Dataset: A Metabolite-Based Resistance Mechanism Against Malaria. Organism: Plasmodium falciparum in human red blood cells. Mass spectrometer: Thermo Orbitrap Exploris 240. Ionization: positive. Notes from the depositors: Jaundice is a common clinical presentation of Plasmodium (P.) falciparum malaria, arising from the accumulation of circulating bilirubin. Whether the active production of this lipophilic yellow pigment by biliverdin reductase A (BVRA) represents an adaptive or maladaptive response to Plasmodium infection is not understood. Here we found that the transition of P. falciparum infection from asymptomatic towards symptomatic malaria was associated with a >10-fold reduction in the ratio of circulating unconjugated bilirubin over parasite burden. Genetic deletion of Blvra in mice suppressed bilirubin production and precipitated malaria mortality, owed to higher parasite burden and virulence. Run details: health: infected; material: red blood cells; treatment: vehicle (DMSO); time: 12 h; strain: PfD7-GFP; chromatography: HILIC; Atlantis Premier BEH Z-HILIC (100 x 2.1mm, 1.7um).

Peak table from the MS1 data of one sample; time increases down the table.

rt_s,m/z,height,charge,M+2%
93,154.0451,4.6e5,-,-
93,655.2066,4.3e5,1,-
93,675.2115,4.0e5,1,-
93,438.3780,2.3e5,-,-
93,154.2958,2.0e5,-,-
93,73.0229,1.9e5,-,-
93,482.4041,1.8e5,-,-
93,154.0430,1.7e5,-,-
93,674.2169,1.7e5,-,-
93,380.3363,1.5e5,-,-
93,720.2335,1.5e5,-,-
93,698.1415,1.3e5,-,-
93,309.2265,1.2e5,-,-
93,660.1656,1.2e5,-,-
93,468.3884,1.2e5,-,-
93,408.3676,1.1e5,-,-
93,77.3552,1.1e5,-,-
93,420.3310,1.1e5,-,-
94,632.1694,3.8e5,1,-
94,450.3207,2.6e5,-,-
94,710.1834,2.4e5,-,-
94,76.9108,1.9e5,-,-
94,173.5486,1.9e5,-,-
94,570.4562,1.2e5,-,-
95,90.0547,2.6e5,-,-
95,466.3279,1.8e5,-,-
95,62.0183,1.6e5,-,-
95,144.0652,1.2e5,-,-
95,166.0858,1.0e5,-,-
96,94.0318,1.6e5,-,-
96,707.2209,1.2e5,-,-
96,661.2162,1.0e5,-,-
97,178.1222,5.5e5,-,-
97,682.1676,1.1e5,-,-
98,662.2372,6.6e4,-,-
99,146.1537,1.9e5,-,-
99,617.1354,1.1e5,-,-
99,556.4412,7.3e4,-,-
99,350.3258,7.0e4,-,-
99,298.2735,6.8e4,-,-
100,68.6873,2.3e5,-,-
100,616.2276,2.0e5,-,-
100,660.2120,1.9e5,-,-
100,334.2217,1.1e5,-,-
100,154.2958,8.9e4,-,-
100,663.1805,8.1e4,-,-
100,288.2527,6.8e4,-,-
100,779.1324,6.2e4,-,-
100,139.0499,3.8e5,-,-
100,217.1542,1.8e5,-,-
100,244.1903,6.3e4,-,-
101,132.1016,3.0e5,-,-
101,84.0805,2.1e5,-,-
101,223.1072,1.8e5,-,-
102,302.2068,9.1e4,-,-
102,698.0896,7.1e4,-,-
103,163.0420,5.6e5,-,-
103,253.2634,1.0e5,-,-
103,343.1177,9.5e4,-,-
103,402.2327,6.4e4,-,-
103,188.1641,5.9e4,-,-
104,102.1275,2.1e5,-,-
104,72.0806,1.2e5,-,-
104,807.2363,9.1e4,-,-
104,678.1759,6.0e4,-,-
105,835.2852,4.1e5,1,16
105,85.0758,1.1e5,-,-
105,144.9818,1.1e5,-,-
105,617.2211,1.1e5,-,-
105,101.0707,8.5e4,-,-
106,83.0601,3.1e5,-,-
107,114.0659,3.4e5,-,-
107,111.0914,2.6e5,-,-
107,384.2948,9.4e4,-,-
107,614.4817,6.0e4,-,-
108,168.0595,7.4e4,-,-
109,203.1386,8.4e4,-,-
110,212.0721,1.8e5,-,-
110,805.2751,1.1e5,1,-
110,466.3155,9.1e4,1,-
111,616.2078,5.4e5,-,-
111,781.2381,1.6e5,1,-
111,194.1171,1.5e5,-,-
111,284.2061,9.1e4,-,-
111,616.2453,7.6e4,-,-
111,211.0757,6.0e4,-,-
112,293.1491,8.4e4,-,-
112,496.4196,7.3e4,-,-
113,118.1224,6.8e4,-,-
113,358.2063,6.7e4,-,-
113,476.3057,6.1e4,-,-
114,364.3414,5.9e4,-,-
115,184.9851,2.5e5,-,-
115,199.1801,1.4e5,-,-
116,617.1522,2.5e5,-,-
116,68.6872,2.0e5,-,-
116,617.1353,1.3e5,-,-
116,616.1141,9.8e4,-,-
116,240.1518,6.6e4,-,-
116,182.0765,6.5e4,-,-
117,791.2415,3.5e5,1,13
117,87.0261,7.5e4,-,-
117,196.1257,6.1e4,-,-
118,159.0471,1.7e5,-,-
118,162.0571,7.3e4,-,-
119,617.2048,1.7e5,-,-
119,795.2491,1.2e5,1,-
120,68.6872,1.7e5,-,-
120,154.2956,6.3e4,-,-
121,258.1694,5.0e5,1,-
121,251.0770,1.6e5,-,-
121,194.1171,1.6e5,-,-
121,314.1803,1.1e5,1,-
121,283.1745,8.5e4,-,-
121,181.0840,6.5e4,-,-
122,266.1382,1.0e5,-,-
122,203.1385,8.5e4,-,-
123,160.1077,8.3e4,-,-
124,61.0476,1.9e5,-,-
125,76.0391,3.1e5,-,-
126,68.2426,1.5e5,-,-
126,756.1841,9.1e4,1,-
126,706.2182,3.0e5,-,-
126,172.1328,2.9e5,-,-
126,653.1393,1.1e5,-,-
126,186.9806,1.1e5,-,-
126,616.2459,7.1e4,-,-
127,97.0758,1.4e5,-,-
127,617.2049,1.4e5,-,-
127,244.1538,1.3e5,-,-
127,353.0470,1.3e5,1,-
127,267.1448,8.1e4,-,-
127,670.1829,6.3e4,-,-
128,76.0391,3.4e5,-,-
129,651.1439,3.2e5,-,-
130,246.2059,7.2e4,-,-
131,171.1488,2.7e5,-,-
131,184.9851,2.4e5,-,-
131,130.0860,1.8e5,-,-
132,152.0702,1.7e5,1,-
134,194.1171,1.4e5,-,-
134,375.3210,6.2e4,-,-
135,785.2490,1.3e5,1,19
136,152.0703,2.5e5,1,-
136,132.1016,2.2e5,-,-
137,136.0615,5.5e5,-,-
137,246.0968,7.0e4,-,-
137,706.1436,5.8e4,-,-
138,171.0842,3.5e5,1,-
138,674.1345,8.5e4,-,-
138,331.1605,7.6e4,-,-
138,114.0659,3.0e5,-,-
138,118.1223,1.9e5,-,-
138,751.2300,1.3e5,1,-
138,270.1543,6.5e4,-,-
138,240.1801,5.9e4,-,-
139,348.1070,7.7e4,-,-
140,130.1587,2.1e5,-,-
141,377.1448,2.5e5,1,-
141,80.0243,1.9e5,-,-
141,228.2681,7.5e4,-,-
142,118.1224,4.3e5,-,-
142,347.1231,1.8e5,-,-
143,194.1172,1.6e5,-,-
144,137.0452,1.7e5,-,-
144,68.2426,1.0e5,-,-
144,144.9818,9.2e4,-,-
146,690.1089,7.3e4,-,-
147,83.0601,3.0e5,-,-
147,192.1590,5.9e4,-,-
148,100.1118,1.1e5,-,-
149,75.0996,6.9e4,-,-
150,200.0848,1.8e5,1,-
150,194.1171,1.5e5,-,-
151,184.9851,2.2e5,-,-
151,79.0219,1.1e5,-,-
151,114.0659,2.6e5,-,-
151,190.0892,1.6e5,1,-
151,268.1035,1.0e5,-,-
152,76.0391,3.6e5,-,-
152,246.2059,9.4e4,-,-
153,424.3624,1.1e5,-,-
153,83.5797,9.0e4,-,-
153,755.2219,8.0e4,-,-
154,750.2183,2.4e5,1,-
154,251.1849,1.0e5,-,-
155,137.0414,3.4e5,-,-
155,258.9524,8.5e4,-,-
156,83.0601,3.4e5,-,-
156,137.0389,7.4e4,-,-
156,137.0225,6.7e4,-,-
157,311.0395,6.4e4,-,-
158,182.1032,4.2e5,-,-
158,84.0805,2.0e5,-,-
158,388.2534,1.1e5,-,-
158,274.0810,1.0e5,-,-
158,68.5752,7.0e4,-,-
159,355.0627,5.5e5,1,5
160,132.1016,2.4e5,-,-
160,137.0506,1.6e5,-,-
160,375.0087,6.8e4,-,-
161,76.0391,3.4e5,-,-
161,195.0985,1.7e5,-,-
161,139.0497,1.4e5,-,-
161,251.1385,7.4e4,-,-
161,137.9871,7.1e4,-,-
161,663.4521,7.0e4,-,-
161,139.0458,6.4e4,-,-
162,137.0492,3.3e5,-,-
162,307.1217,2.2e5,-,-
162,296.0689,8.6e4,-,-
163,137.0560,6.9e4,-,-
163,137.0241,6.2e4,-,-
163,279.9969,5.9e4,-,-
164,276.1007,1.3e5,-,-
164,230.9819,6.1e4,-,-
165,61.0399,1.4e5,-,-
165,118.0608,6.6e4,-,-
165,195.1223,3.6e5,-,-
165,158.1536,1.5e5,1,-
165,337.1322,1.4e5,1,-
165,680.4780,1.2e5,-,-
165,209.1015,8.0e4,-,-
165,302.1955,6.0e4,-,-
166,170.0808,1.7e5,-,-
166,94.0649,1.2e5,-,-
166,617.2044,9.4e4,-,-
167,118.0860,2.1e5,-,-
168,226.1004,1.2e5,-,-
168,681.4813,6.8e4,-,-
169,728.1886,3.9e5,1,13
169,76.0391,3.8e5,-,-
169,166.0719,1.4e5,-,-
169,744.1631,1.2e5,1,-
169,617.1451,1.0e5,-,-
169,68.6873,7.5e4,-,-
169,616.1237,5.9e4,-,-
170,132.1016,2.4e5,-,-
171,184.9851,2.4e5,-,-
171,114.0661,1.9e5,-,-
172,68.5758,5.2e5,-,-
172,124.0390,1.9e5,-,-
172,676.2067,1.7e5,1,11
172,308.1312,1.5e5,-,-
172,335.1661,1.3e5,-,-
172,335.1421,1.0e5,-,-
172,338.1781,7.9e4,-,-
172,307.1349,7.1e4,-,-
172,435.1750,5.8e4,-,-
173,336.1625,2.6e5,1,-
173,690.1082,1.1e5,-,-
173,617.1523,9.7e4,1,-
173,436.1951,6.2e4,-,-
174,130.1587,2.1e5,-,-
174,292.1320,7.7e4,-,-
174,104.0703,7.3e4,-,-
177,83.0601,2.9e5,-,-
177,669.1782,1.7e5,1,31
177,167.0924,1.2e5,-,-
177,118.0860,2.1e5,-,-
177,674.1340,9.8e4,1,34
177,396.2232,6.2e4,-,-
178,200.0848,1.8e5,1,-
179,203.1831,3.6e5,-,-
181,61.0476,1.9e5,-,-
181,81.0168,1.7e5,-,-
182,684.1627,5.0e5,-,-
182,184.9852,2.2e5,-,-
182,90.0911,7.9e4,-,-
182,686.1685,6.0e4,-,-
183,194.1171,1.3e5,-,-
183,247.1370,7.5e4,-,-
183,248.1411,6.5e4,1,-
184,862.3115,1.4e5,1,17
185,188.1277,1.1e5,-,-
185,269.1255,6.9e4,-,-
186,85.0758,9.0e4,-,-
187,189.0736,1.0e5,-,-
188,249.1507,7.6e4,-,-
188,247.1503,6.8e4,-,-
188,247.1353,6.4e4,-,-
189,685.1659,2.1e5,-,-
189,102.1275,1.2e5,-,-
189,245.1279,7.1e4,-,-
189,700.1366,2.7e5,1,-
189,706.2183,1.8e5,1,11
189,707.2387,1.5e5,-,-
189,276.1800,1.2e5,1,-
189,660.2125,1.1e5,-,-
190,111.0914,1.9e5,-,-
190,79.0219,7.8e4,-,-
192,114.0659,4.9e5,-,-
192,76.0391,3.3e5,-,-
193,708.2414,6.1e4,-,-
194,195.1223,3.9e5,-,-
195,171.1488,2.7e5,-,-
197,83.0601,2.7e5,-,-
198,194.1172,1.4e5,-,-
200,114.0659,5.4e5,-,-
202,104.1067,2.1e5,-,-
202,60.0806,1.9e5,-,-
202,375.3211,6.7e4,1,-
202,374.3006,6.8e4,-,-
208,195.1223,3.3e5,-,-
209,190.1070,2.5e5,-,-
210,83.0601,2.6e5,1,-
219,231.1699,2.2e5,1,-
220,184.9852,2.1e5,-,-
220,147.1173,1.3e5,-,-
221,83.0601,2.1e5,-,-
224,207.2063,7.5e4,-,-
224,261.1304,6.0e4,-,-
225,148.1136,5.3e5,-,-
225,105.1037,3.8e5,-,-
229,194.1171,1.0e5,-,-
229,130.0972,7.1e4,-,-
230,76.0391,3.4e5,-,-
230,68.4643,3.2e5,-,-
234,214.1434,8.0e4,1,-
235,616.2078,7.2e4,1,-
236,195.1223,3.5e5,-,-
240,111.0914,2.0e5,-,-
240,68.5758,1.3e5,-,-
243,68.4644,3.4e5,-,-
243,83.0601,2.6e5,-,-
243,336.3102,7.8e4,-,-
246,186.1485,2.2e5,-,-
248,111.0914,1.9e5,-,-
251,112.0503,1.8e5,-,-
251,206.1205,6.2e4,-,-
251,195.1223,4.0e5,-,-
251,269.0876,3.5e5,1,-
251,375.3210,2.1e5,1,9
251,263.1385,6.3e4,-,-
252,137.0455,5.1e5,1,-
252,101.0594,3.1e5,1,-
252,118.0860,2.6e5,-,-
252,374.3006,2.6e5,1,-
252,170.1172,1.7e5,1,-
252,201.9753,1.6e5,-,-
252,194.1171,1.6e5,-,-
252,291.0695,1.3e5,1,-
252,188.1277,1.2e5,-,-
252,313.1249,7.8e4,-,-
253,168.0651,5.0e5,-,-
253,172.1328,2.5e5,1,-
253,112.0503,2.1e5,-,-
253,273.1382,1.5e5,-,-
253,150.0546,1.3e5,-,-
253,307.0433,1.3e5,1,-
253,393.3383,1.1e5,1,-
253,654.1307,9.7e4,1,-
253,228.0975,9.5e4,-,-
254,102.1275,1.3e5,-,-
254,144.9819,9.7e4,-,-
254,697.2096,7.3e4,1,37
255,83.0601,2.4e5,-,-
255,259.1225,6.1e4,-,-
256,76.0755,4.1e5,1,-
257,287.1537,7.4e4,-,-
258,68.4644,2.7e5,-,-
259,83.0601,2.4e5,1,-
260,130.1587,2.2e5,-,-
261,195.1223,3.8e5,-,-
263,134.0809,7.9e4,-,-
265,68.4644,2.5e5,-,-
269,111.0914,2.3e5,-,-
270,83.0601,2.4e5,-,-
270,442.2651,7.4e4,-,-
273,171.1488,2.7e5,-,-
275,456.2445,7.8e4,1,-
275,707.2388,5.8e4,1,-
276,684.1628,1.6e5,1,-
276,365.1271,7.8e4,-,-
277,83.0602,2.3e5,-,-
277,706.2182,2.2e5,1,9
277,72.0806,1.1e5,-,-
277,173.1091,6.0e4,-,-
278,382.1788,9.3e4,1,-
280,660.2128,1.5e5,1,10
281,246.0902,4.4e5,1,5
281,616.2037,7.2e4,-,-
282,166.0810,1.9e5,-,-
282,167.0831,9.2e4,-,-
282,616.2082,6.5e4,-,-
282,284.0460,5.9e4,-,-
283,68.4644,3.7e5,-,-
283,174.0382,3.2e5,-,-
283,419.2127,6.4e4,-,-
284,139.1188,3.3e5,-,-
285,167.0931,6.5e4,-,-
286,495.3418,1.2e5,-,-
288,409.0659,6.0e4,-,-
289,74.0962,5.0e5,-,-
289,103.0540,1.1e5,-,-
289,166.0785,1.1e5,-,-
290,167.0831,1.8e5,-,-
290,166.0811,3.3e5,-,-
290,192.1227,2.7e5,-,-
290,268.0110,7.0e4,-,-
